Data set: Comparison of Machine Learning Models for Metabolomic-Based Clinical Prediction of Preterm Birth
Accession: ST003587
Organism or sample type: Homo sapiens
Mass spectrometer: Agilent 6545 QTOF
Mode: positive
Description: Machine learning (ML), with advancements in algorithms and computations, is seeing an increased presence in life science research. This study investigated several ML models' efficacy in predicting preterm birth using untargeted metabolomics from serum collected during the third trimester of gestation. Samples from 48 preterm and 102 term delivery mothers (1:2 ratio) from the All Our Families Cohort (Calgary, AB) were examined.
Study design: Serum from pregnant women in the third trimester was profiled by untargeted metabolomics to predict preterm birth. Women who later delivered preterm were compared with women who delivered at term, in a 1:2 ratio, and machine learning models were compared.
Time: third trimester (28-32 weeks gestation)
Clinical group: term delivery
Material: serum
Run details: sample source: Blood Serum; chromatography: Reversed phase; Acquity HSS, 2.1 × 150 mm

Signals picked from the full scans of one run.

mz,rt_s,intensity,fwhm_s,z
201.091,278,9.8e2,3,-
246.100,278,7.5e2,4,-
311.079,278,2.7e3,6,1
145.101,278,1.4e3,6,-
211.143,278,1.3e3,3,-
119.085,278,8.7e2,12,-
83.530,278,7.7e2,4,-
98.975,278,7.6e2,6,-
842.475,278,7.5e2,18,-
203.044,279,1.7e3,3,-
451.249,279,1.5e3,4,1
465.232,279,1.0e3,3,-
673.380,279,9.1e2,16,-
221.078,279,2.7e3,4,-
192.101,279,1.4e3,4,-
234.122,279,8.3e2,3,-
641.891,279,8.0e2,11,-
144.549,280,4.1e3,7,-
663.874,280,1.4e3,13,-
609.308,280,1.1e3,4,-
931.543,280,8.8e2,13,-
195.099,280,4.6e3,5,-
307.099,280,2.4e3,3,-
539.266,280,1.8e3,3,-
400.219,280,8.0e2,4,-
183.062,281,3.7e3,3,-
205.044,281,1.3e3,3,-
199.027,281,8.1e2,3,-
233.114,281,2.0e3,3,-
726.414,281,8.1e2,16,-
207.099,281,3.5e3,6,1
672.878,281,1.2e3,14,1
622.355,281,1.1e3,21,1
671.876,281,7.5e2,20,-
350.224,282,1.4e3,13,-
279.119,282,1.1e3,7,-
262.089,282,1.1e3,3,-
471.194,282,1.1e3,4,-
806.460,282,8.6e2,14,2
699.440,282,1.7e3,8,1
261.157,282,1.3e3,3,-
257.135,282,5.0e3,3,1
229.106,282,3.4e3,4,1
719.408,282,2.0e3,19,2
211.057,282,1.6e3,4,-
163.549,282,1.5e3,3,-
727.410,282,9.5e2,10,2
587.335,282,8.8e2,12,-
143.036,282,8.5e2,4,-
364.221,282,7.7e2,4,-
369.197,282,7.6e2,11,-
143.118,283,4.2e3,3,-
728.413,283,1.7e3,11,2
103.054,283,1.3e3,3,-
250.143,283,9.9e2,3,-
213.073,283,8.8e2,5,-
782.944,283,7.9e2,13,2
335.135,283,2.6e3,3,1
774.942,283,1.4e3,13,-
784.448,283,1.3e3,10,-
564.355,283,1.2e3,3,1
845.488,283,7.9e2,19,-
268.152,283,7.8e2,4,-
697.423,283,7.7e2,13,2
219.098,284,2.5e3,3,-
783.946,284,1.5e3,11,-
301.161,284,1.1e3,9,-
376.095,284,7.6e2,3,-
831.479,284,1.1e3,16,-
775.444,285,1.5e3,13,2
279.096,285,9.1e2,3,-
216.099,285,1.1e3,4,-
238.143,285,8.7e2,3,-
677.397,285,3.4e3,12,1
323.093,285,2.0e3,3,-
592.345,285,1.5e3,5,1
383.130,285,1.3e3,5,-
265.104,285,9.4e2,31,-
416.749,285,8.0e2,6,-
736.441,286,2.5e3,17,-
830.476,286,1.8e3,15,2
253.140,286,1.6e3,7,-
525.739,286,1.4e3,3,2
363.477,286,9.3e2,3,-
642.870,286,8.4e2,12,2
733.423,286,8.3e2,24,-
126.091,287,2.6e3,3,-
251.175,287,2.1e3,3,-
405.758,287,1.5e3,11,-
414.234,287,1.4e3,20,-
121.088,287,1.2e3,3,-
218.115,287,9.8e2,3,-
495.276,287,9.1e2,3,-
131.001,287,8.0e2,5,-
239.088,287,2.0e3,4,-
839.480,287,1.7e3,10,2
281.188,287,9.2e2,3,-
653.333,287,8.5e2,3,-
391.192,287,2.0e3,7,-
655.278,288,1.8e3,3,2
306.205,288,3.0e3,3,1
666.270,288,2.0e3,4,2
345.150,288,1.7e3,4,-
895.516,288,1.3e3,12,1
583.292,288,1.2e3,4,1
837.482,288,8.9e2,16,-
158.117,288,8.8e2,3,-
449.837,288,9.9e2,3,-
211.142,288,8.4e2,2,-
161.057,288,8.1e2,3,-
949.547,288,8.1e2,18,-
894.014,288,7.5e2,17,-
251.125,289,5.1e3,10,1
197.078,289,1.8e3,4,-
864.407,289,1.3e3,4,1
886.010,289,1.1e3,11,1
183.033,289,7.8e2,4,-
215.125,289,1.7e3,5,-
189.050,289,1.1e3,3,-
917.527,289,9.1e2,15,-
165.088,289,4.2e3,3,1
127.074,289,1.3e3,6,-
941.544,289,1.1e3,15,-
318.163,290,3.5e3,4,2
122.058,290,2.0e3,5,-
580.345,290,1.5e3,8,1
886.512,290,1.3e3,14,2
311.079,290,1.1e3,3,-
894.513,290,8.6e2,15,2
161.096,290,7.8e2,3,-
421.239,290,5.9e3,6,1
613.339,290,5.0e3,3,1
788.465,290,2.2e3,14,1
203.066,290,1.4e3,6,-
950.548,290,1.3e3,13,2
608.381,290,9.0e2,3,-
120.538,290,8.9e2,3,-
698.404,290,8.8e2,13,2
153.554,290,8.3e2,3,-
475.323,290,8.0e2,3,-
233.114,290,7.8e2,6,-
95.085,290,1.8e3,4,-
144.549,290,1.7e3,3,-
538.808,290,1.7e3,15,-
191.067,290,1.3e3,8,-
594.844,290,1.2e3,16,-
201.111,290,1.2e3,8,-
455.261,290,1.1e3,3,-
942.045,290,9.9e2,12,1
109.101,290,9.1e2,8,-
224.125,290,8.8e2,3,-
151.075,290,7.9e2,3,-
957.572,291,2.8e3,16,1
97.064,291,7.8e2,19,-
273.130,291,6.0e3,4,1
297.179,291,3.8e3,3,1
247.054,291,1.9e3,5,-
847.507,291,1.7e3,18,-
483.274,291,1.3e3,15,2
123.080,291,1.1e3,5,-
157.085,291,1.7e3,6,-
469.276,291,1.4e3,4,-
212.126,291,1.4e3,8,-
516.826,291,1.1e3,13,2
997.579,291,9.6e2,13,-
942.547,291,9.0e2,15,-
137.059,292,1.7e3,3,-
141.536,292,8.6e2,4,-
172.133,292,1.9e3,7,-
472.283,292,9.9e2,13,2
846.505,292,4.1e3,18,-
271.060,292,2.3e3,3,-
317.156,292,2.2e3,10,-
945.564,292,2.0e3,16,1
461.292,292,1.2e3,13,2
352.164,293,1.4e3,3,-
372.224,293,2.1e3,3,-
288.157,293,7.7e2,3,-
539.311,293,1.4e3,11,-
140.107,293,1.1e3,3,-
528.319,293,8.0e2,13,-
315.136,294,1.8e3,3,-
703.413,294,1.1e3,14,-
254.138,294,8.6e2,8,-
162.089,294,8.3e2,3,-
227.088,294,1.1e3,15,-
809.472,294,9.1e2,14,2
182.087,294,1.2e3,10,-
900.529,294,8.7e2,20,-
594.343,295,1.8e3,16,1
483.289,295,1.6e3,3,1
527.817,295,8.7e2,16,-
182.190,295,9.8e2,4,-
627.893,295,7.6e2,14,2
217.154,295,4.0e3,3,1
227.125,295,1.9e3,6,-
297.093,295,7.8e2,4,-
583.350,295,7.7e2,17,1
486.189,295,7.6e2,4,2
199.094,296,3.1e3,3,-
345.187,296,8.6e2,9,-
997.078,296,7.8e2,12,-
971.371,296,7.7e2,3,1
340.177,296,4.3e3,3,2
657.367,296,2.6e3,3,1
899.532,296,1.4e3,15,-
329.185,296,8.9e2,3,-
435.218,297,1.4e3,6,-
238.143,297,1.1e3,3,-
705.412,297,1.9e3,16,-
279.180,297,1.9e3,3,1
178.086,297,1.5e3,3,-
159.092,297,8.2e2,3,-
191.115,298,1.8e3,3,-
650.380,298,1.6e3,16,-
140.095,298,1.5e3,3,-
183.101,298,1.0e3,4,-
136.075,298,9.5e2,4,-
920.538,298,9.2e2,12,2
976.572,298,7.7e2,12,-
132.080,298,7.7e2,4,-
109.065,298,1.5e3,5,-
169.086,298,1.4e3,4,-
636.371,298,9.8e2,19,1
572.359,298,8.9e2,16,-
465.265,299,3.4e3,6,1
263.124,299,1.6e3,4,-
165.089,299,1.0e3,8,-
213.145,299,9.3e2,3,-
761.447,299,1.8e3,13,2
649.876,299,1.8e3,15,-
179.064,300,4.9e3,4,1
706.414,300,8.4e2,17,1
816.480,300,1.9e3,14,2
337.109,300,1.1e3,3,-
347.166,300,1.0e3,3,-
231.122,300,2.2e3,4,-
196.094,300,1.4e3,5,-
213.110,300,1.0e3,6,-
207.099,301,4.1e3,5,-
872.515,301,1.8e3,13,-
705.912,301,1.5e3,14,-
204.104,301,9.8e2,5,-
814.481,301,9.1e2,14,1
691.412,301,7.9e2,23,-
221.114,301,3.3e3,9,1
175.073,301,1.6e3,4,-
372.224,301,1.4e3,3,1
164.557,301,1.1e3,3,-
362.190,301,4.0e3,3,2
760.945,301,1.9e3,13,-
701.392,301,1.4e3,3,1
359.712,302,9.8e2,3,2
279.119,302,2.1e3,4,-
872.013,302,1.6e3,13,-
221.077,302,1.0e3,4,-
235.093,303,3.4e3,4,-
111.080,303,3.3e3,3,-
153.091,303,1.6e3,10,-
817.481,303,1.0e3,16,-
181.083,303,3.5e3,3,-
239.089,303,2.2e3,6,-
210.110,303,1.7e3,3,-
257.099,303,9.1e2,3,-
95.085,303,8.4e2,5,-
255.120,303,5.0e3,3,1
114.091,303,1.9e3,3,-
171.101,303,8.4e2,8,-
873.015,304,9.5e2,13,2
984.083,304,9.2e2,13,-
199.094,304,4.7e3,3,1
479.244,304,1.1e3,7,-
927.548,305,1.6e3,15,2
188.070,305,9.0e2,4,-
401.176,305,8.1e2,3,-
879.520,305,7.8e2,17,-
361.182,305,2.4e3,9,-
392.232,305,1.8e3,7,-
359.166,305,1.1e3,5,-
244.107,305,9.7e2,4,-
177.088,306,2.8e3,4,-
317.156,306,1.5e3,4,-
983.080,306,1.1e3,14,2
281.173,306,8.3e2,3,-
509.291,306,1.8e3,6,1
83.085,306,7.8e2,7,-
335.137,306,5.5e3,5,1
145.070,306,4.3e3,6,-
124.557,306,3.4e3,7,-
150.089,306,2.6e3,6,-
212.059,306,2.6e3,6,-
104.044,306,2.3e3,7,-
167.593,306,1.0e3,5,-
369.180,306,8.8e2,4,-
381.725,306,8.4e2,3,2
384.203,307,3.3e3,3,2
213.146,307,9.7e2,3,-
745.418,307,8.7e2,4,1
259.151,307,8.0e2,4,-
189.088,307,4.5e3,3,1
233.114,307,9.5e2,7,-
346.120,307,2.5e3,3,1
287.145,308,4.2e3,12,-
368.102,308,9.8e2,4,-
198.058,308,7.7e2,4,-
207.062,308,1.1e3,4,-
253.104,308,2.2e3,8,1
483.292,308,1.3e3,3,1
228.120,308,8.2e2,3,-
594.360,309,8.7e2,4,1
241.104,309,5.9e3,4,-
328.110,309,8.0e2,6,-
682.238,309,8.4e2,3,2
167.070,310,1.1e3,4,-
663.265,310,7.9e2,4,2
269.098,311,3.2e3,4,-
157.133,311,3.0e3,4,-
391.193,311,8.0e2,4,2
256.165,311,7.6e2,3,-
291.111,311,4.1e3,11,-
403.738,311,7.7e2,3,-
406.215,312,3.1e3,4,2
164.104,312,3.2e3,3,-
187.084,312,1.6e3,3,-
267.155,312,3.7e3,3,-
240.120,312,3.4e3,3,-
224.125,312,1.6e3,3,-
165.102,312,1.4e3,3,-
553.317,312,1.2e3,5,-
279.156,312,1.1e3,8,-
131.085,312,1.1e3,3,-
405.208,313,2.2e3,8,-
188.083,313,9.1e2,4,-
131.107,313,8.1e2,9,-
249.109,313,2.8e3,7,1
135.044,313,1.2e3,4,-
295.203,313,8.6e2,4,-
430.299,313,8.3e2,8,-
107.512,314,9.6e2,3,-
167.106,314,1.8e3,4,-
194.117,314,1.0e3,4,-
123.056,314,2.4e3,10,-
208.130,314,1.7e3,6,-
207.159,315,3.4e3,10,-
173.080,315,1.3e3,4,-
217.106,315,5.4e3,4,1
316.172,315,1.3e3,5,-
148.544,315,1.1e3,4,-
455.187,315,1.0e3,3,-
215.129,315,8.9e2,4,-
255.120,315,6.0e3,4,1
403.192,315,1.7e3,4,1
318.195,315,1.3e3,9,-
243.120,316,3.4e3,5,1
283.114,316,2.6e3,5,1
428.229,316,2.2e3,3,2
130.123,316,1.7e3,3,-
731.757,316,1.0e3,4,2
728.748,316,9.1e2,4,2
386.240,317,1.4e3,5,-
321.130,318,4.2e3,8,1
295.150,318,2.0e3,14,-
497.308,318,1.0e3,6,-
353.119,318,3.6e3,3,1
383.202,318,1.6e3,5,1
247.094,318,1.2e3,5,-
210.146,318,1.2e3,4,-
597.343,318,7.5e2,6,-
227.089,318,3.4e3,3,1
305.134,318,1.0e3,16,-
329.156,319,8.3e2,9,-
449.234,320,1.7e3,8,-
327.140,320,1.0e3,8,-
287.125,320,1.2e3,4,-
237.109,320,3.0e3,6,1
450.241,320,2.3e3,4,2
186.148,320,1.2e3,5,-
480.284,320,1.1e3,7,-
228.128,321,1.1e3,5,-
223.094,321,3.6e3,8,-
231.023,321,1.8e3,3,-
245.115,322,4.4e3,3,1
362.221,322,1.7e3,9,-
293.134,322,1.7e3,9,1
171.049,322,8.3e2,4,-
215.065,323,3.2e3,9,-
281.135,323,1.9e3,5,1
265.104,323,1.3e3,7,-
240.193,323,5.0e3,3,1
447.218,323,1.7e3,3,1
153.090,323,1.4e3,11,-
275.088,324,1.1e3,5,-
472.255,324,1.6e3,3,2
209.048,324,1.4e3,10,-
277.140,324,1.4e3,8,-
219.098,325,5.7e3,4,1
225.109,325,3.8e3,4,1
197.116,325,2.1e3,3,1
331.171,325,1.4e3,11,-
369.150,325,1.5e3,3,-
